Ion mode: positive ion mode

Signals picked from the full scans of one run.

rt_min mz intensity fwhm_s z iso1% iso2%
16.69 184.987 1.7e1 3 - - -
16.69 423.335 1.5e1 5 - - -
16.71 688.661 2.4e1 5 - - -
16.71 670.620 2.2e1 17 - - -
16.71 718.721 1.4e1 6 - - -
16.72 676.656 3.7e1 7 - - -
16.72 593.573 2.9e1 9 - - -
16.72 170.100 1.4e1 7 - - -
16.72 693.450 1.3e1 10 - - -
16.73 784.568 3.6e1 3 - - -
16.73 554.547 3.4e1 9 - - -
16.73 664.664 3.3e1 3 - - -
16.73 678.672 2.8e1 6 - - -
16.73 512.506 2.3e1 7 - - -
16.73 547.476 2.0e1 3 - - -
16.73 763.527 2.0e1 3 - - -
16.73 147.934 1.2e1 3 - - -
16.74 662.654 3.6e1 4 - - -
16.74 401.280 3.5e1 4 - - -
16.74 588.546 2.8e1 7 - - -
16.74 112.018 1.6e1 5 - - -
16.74 541.448 1.1e1 4 - - -
16.74 228.197 9.1e0 5 - - -
16.74 642.586 2.6e1 3 - - -
16.74 103.958 2.4e1 8 - - -
16.74 665.681 2.4e1 4 - - -
16.74 638.205 2.1e1 6 - - -
16.74 526.414 2.0e1 3 - - -
16.74 661.639 1.9e1 5 - - -
16.74 424.359 1.9e1 6 - - -
16.74 124.087 1.4e1 5 - - -
16.75 617.584 2.6e1 8 - - -
16.75 628.573 2.6e1 8 1 59 -
16.75 561.509 2.4e1 8 - - -
16.75 691.680 1.8e1 3 - - -
16.75 702.521 1.7e1 4 - - -
16.75 265.962 1.7e1 3 - - -
16.75 575.388 1.5e1 3 - - -
16.75 624.503 1.2e1 4 - - -
16.76 357.264 5.2e1 12 - - -
